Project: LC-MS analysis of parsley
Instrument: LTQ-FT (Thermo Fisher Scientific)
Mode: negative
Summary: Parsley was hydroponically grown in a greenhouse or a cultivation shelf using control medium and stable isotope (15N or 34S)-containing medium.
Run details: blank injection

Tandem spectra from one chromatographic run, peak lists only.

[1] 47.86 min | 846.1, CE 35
peak_list = [
    (719.2,45),
    (761.8,51),
    (762.5,14),
    (782.9,26),
    (801.2,12),
    (803.8,25),
    (815.2,33),
    (823.0,40),
    (828.9,100)
]

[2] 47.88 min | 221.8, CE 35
peak_list = [
    (74.9,3),
    (137.2,6),
    (148.9,4),
    (150.2,6),
    (175.0,3),
    (176.7,6),
    (178.1,4),
    (185.7,3),
    (203.3,62),
    (204.0,100)
]

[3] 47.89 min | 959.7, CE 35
peak_list = [
    (810.8,47),
    (840.5,55),
    (867.9,12),
    (921.6,48),
    (941.5,23),
    (942.8,17),
    (959.4,100)
]

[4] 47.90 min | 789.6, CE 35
peak_list = [
    (429.6,18),
    (554.6,11),
    (653.9,10),
    (658.4,21),
    (681.5,38),
    (695.2,100),
    (704.7,48),
    (724.3,16),
    (727.1,11),
    (729.6,8),
    (740.9,24),
    (743.5,6),
    (752.4,47),
    (764.3,32),
    (768.1,96),
    (770.8,15),
    (771.6,21),
    (772.4,9)
]

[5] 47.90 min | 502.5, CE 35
peak_list = [
    (288.3,14),
    (373.7,9),
    (410.6,11),
    (428.9,33),
    (431.0,23),
    (434.1,25),
    (435.1,15),
    (456.1,100),
    (457.0,24),
    (460.4,26),
    (464.5,23),
    (466.1,17),
    (483.9,57),
    (485.2,16),
    (486.0,36),
    (487.3,35),
    (493.5,20),
    (494.3,68)
]

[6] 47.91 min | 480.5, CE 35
peak_list = [
    (324.0,20),
    (332.0,16),
    (341.8,12),
    (365.2,10),
    (378.5,64),
    (383.9,6),
    (401.4,19),
    (406.3,18),
    (407.3,20),
    (434.0,72),
    (435.0,33),
    (436.0,52),
    (443.6,14),
    (444.3,10),
    (447.9,83),
    (461.9,100),
    (463.3,11),
    (465.6,54)
]

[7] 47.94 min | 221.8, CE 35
peak_list = [
    (123.1,7),
    (149.8,2),
    (177.5,13),
    (178.2,12),
    (186.2,5),
    (193.9,11),
    (203.2,100),
    (203.9,92),
    (205.0,11),
    (221.9,27)
]

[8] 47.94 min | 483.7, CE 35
peak_list = [
    (342.1,10),
    (348.1,6),
    (393.2,29),
    (415.2,18),
    (420.7,7),
    (425.4,15),
    (437.6,100),
    (438.2,9),
    (439.2,24),
    (448.3,31),
    (452.6,17),
    (455.3,7),
    (456.5,10),
    (460.5,13),
    (464.9,60),
    (465.9,33),
    (481.1,7),
    (483.8,15)
]

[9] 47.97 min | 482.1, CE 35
peak_list = [
    (163.0,32),
    (169.2,14),
    (227.0,14),
    (384.6,16),
    (386.3,49),
    (396.8,19),
    (407.8,21),
    (425.4,56),
    (436.1,100),
    (438.1,44),
    (438.8,33),
    (445.4,15),
    (451.5,14),
    (459.4,36),
    (464.0,42),
    (465.0,41),
    (466.9,17),
    (472.4,42)
]

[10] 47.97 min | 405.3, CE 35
peak_list = [
    (242.9,6),
    (271.2,4),
    (275.7,6),
    (308.9,16),
    (318.9,6),
    (320.7,4),
    (337.2,7),
    (341.3,22),
    (343.1,5),
    (358.7,33),
    (359.3,100),
    (360.6,4),
    (362.0,7),
    (367.1,4),
    (370.3,14),
    (387.1,15),
    (388.0,5),
    (396.4,19)
]

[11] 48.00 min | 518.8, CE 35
peak_list = [
    (235.0,9),
    (290.2,15),
    (420.4,23),
    (426.4,58),
    (427.2,37),
    (430.2,26),
    (446.1,12),
    (455.1,6),
    (456.4,11),
    (472.2,38),
    (473.6,47),
    (475.0,12),
    (482.4,100),
    (490.1,46),
    (497.0,21),
    (500.3,21),
    (501.4,48),
    (502.8,55)
]

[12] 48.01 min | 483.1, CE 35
peak_list = [
    (255.4,24),
    (339.2,47),
    (346.1,47),
    (403.5,27),
    (415.1,46),
    (419.3,25),
    (423.3,27),
    (436.9,100),
    (438.8,97),
    (439.5,19),
    (445.0,34),
    (446.4,24),
    (455.0,17),
    (463.4,13),
    (464.7,18),
    (468.2,23),
    (473.8,89),
    (482.7,27)
]

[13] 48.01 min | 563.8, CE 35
peak_list = [
    (217.0,13),
    (220.0,26),
    (432.3,11),
    (467.4,8),
    (474.3,15),
    (477.1,22),
    (479.5,17),
    (497.0,6),
    (518.0,100),
    (519.2,18),
    (519.9,19),
    (527.0,13),
    (534.0,21),
    (535.7,12),
    (545.0,49),
    (546.0,59),
    (554.0,6),
    (563.9,23)
]

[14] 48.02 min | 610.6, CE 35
peak_list = [
    (302.2,21),
    (401.2,37),
    (448.3,100),
    (518.0,10),
    (521.0,39),
    (523.9,83),
    (525.9,8),
    (527.2,71),
    (535.8,69),
    (539.8,38),
    (541.7,71),
    (563.6,80),
    (574.9,67),
    (582.9,36),
    (588.7,52),
    (591.8,80),
    (592.9,47),
    (610.8,76)
]

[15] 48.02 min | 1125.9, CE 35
peak_list = [
    (1126.0,100)
]

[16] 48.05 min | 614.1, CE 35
peak_list = [
    (197.2,18),
    (425.4,26),
    (480.6,10),
    (546.3,13),
    (549.1,9),
    (565.3,35),
    (568.0,100),
    (570.0,5),
    (570.9,84),
    (577.3,22),
    (594.4,17),
    (595.9,70),
    (597.0,81),
    (604.6,53)
]

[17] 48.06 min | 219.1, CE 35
peak_list = [
    (173.0,2),
    (175.0,2),
    (201.1,100),
    (202.0,6),
    (203.0,4)
]

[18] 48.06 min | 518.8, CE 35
peak_list = [
    (221.1,19),
    (230.0,6),
    (407.1,21),
    (422.4,6),
    (426.9,9),
    (441.1,12),
    (445.7,7),
    (456.4,9),
    (461.1,6),
    (463.0,4),
    (473.1,100),
    (482.4,39),
    (483.3,15),
    (491.2,9),
    (500.4,25),
    (501.0,33),
    (509.7,33),
    (510.7,17)
]

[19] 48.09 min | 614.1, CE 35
peak_list = [
    (325.5,5),
    (451.8,13),
    (456.0,7),
    (518.1,26),
    (525.5,23),
    (547.8,17),
    (549.3,30),
    (550.0,12),
    (567.9,40),
    (569.9,100),
    (577.0,14),
    (577.9,11),
    (578.6,19),
    (595.8,68),
    (597.1,8),
    (598.9,19),
    (605.8,50),
    (613.9,22)
]

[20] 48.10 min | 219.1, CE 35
peak_list = [
    (201.1,100),
    (201.9,7),
    (203.1,2)
]

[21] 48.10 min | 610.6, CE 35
peak_list = [
    (285.1,20),
    (302.2,22),
    (353.3,22),
    (390.2,46),
    (465.1,28),
    (514.1,37),
    (537.0,22),
    (541.9,34),
    (546.8,24),
    (563.8,67),
    (564.5,100),
    (574.0,44),
    (591.0,20),
    (592.3,45),
    (593.0,50),
    (600.8,59),
    (601.4,55),
    (602.3,28)
]

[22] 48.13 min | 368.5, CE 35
peak_list = [
    (176.8,27),
    (220.0,60),
    (272.1,78),
    (294.8,42),
    (300.6,25),
    (305.1,20),
    (307.5,44),
    (322.2,75),
    (323.3,92),
    (324.2,100),
    (325.2,62),
    (326.1,16),
    (331.4,45),
    (332.2,16),
    (333.2,48),
    (340.9,23),
    (350.0,65),
    (366.9,32)
]

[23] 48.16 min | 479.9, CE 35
peak_list = [
    (327.0,31),
    (363.3,28),
    (373.1,31),
    (383.3,27),
    (407.0,36),
    (410.9,28),
    (412.0,26),
    (433.0,51),
    (434.3,71),
    (435.1,40),
    (435.8,55),
    (444.3,58),
    (454.8,27),
    (456.5,40),
    (457.6,28),
    (462.0,100),
    (465.0,26),
    (471.3,44)
]

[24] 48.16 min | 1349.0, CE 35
peak_list = [
    (1281.6,35),
    (1331.7,81),
    (1334.0,100)
]

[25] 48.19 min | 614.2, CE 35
peak_list = [
    (421.4,14),
    (523.8,10),
    (528.7,14),
    (530.3,34),
    (541.6,8),
    (554.3,57),
    (556.0,22),
    (565.8,61),
    (568.0,100),
    (570.1,49),
    (571.1,53),
    (586.9,88),
    (596.2,77),
    (606.1,44),
    (613.9,32),
    (614.5,20)
]

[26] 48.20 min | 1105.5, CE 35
peak_list = [
    (1058.7,26),
    (1086.1,100)
]

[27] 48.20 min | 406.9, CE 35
peak_list = [
    (173.2,2),
    (216.0,3),
    (273.0,10),
    (293.0,11),
    (303.9,3),
    (309.3,3),
    (311.0,100),
    (322.1,2),
    (342.5,5),
    (346.3,5),
    (353.3,8),
    (360.4,36),
    (361.4,7),
    (362.5,5),
    (363.1,3),
    (370.0,11),
    (371.2,5),
    (389.0,25)
]

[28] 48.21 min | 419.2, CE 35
peak_list = [
    (126.8,8),
    (223.2,7),
    (272.9,4),
    (305.2,11),
    (313.2,5),
    (329.1,22),
    (337.4,9),
    (353.4,12),
    (355.2,24),
    (373.2,100),
    (374.0,18),
    (375.2,30),
    (382.8,9),
    (383.9,36),
    (391.0,13),
    (401.0,15),
    (403.1,19),
    (409.9,7)
]

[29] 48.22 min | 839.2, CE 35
peak_list = [
    (732.5,74),
    (760.1,21),
    (774.6,15),
    (777.3,20),
    (778.3,41),
    (792.6,82),
    (795.7,19),
    (802.5,73),
    (811.3,100),
    (819.1,55),
    (821.1,66)
]

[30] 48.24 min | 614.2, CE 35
peak_list = [
    (358.4,11),
    (447.7,22),
    (517.3,24),
    (521.8,48),
    (529.2,39),
    (544.1,13),
    (550.7,26),
    (552.0,7),
    (567.9,100),
    (568.7,25),
    (569.3,27),
    (575.0,14),
    (576.5,14),
    (590.0,9),
    (595.7,10),
    (596.9,35),
    (599.8,30),
    (613.9,11)
]
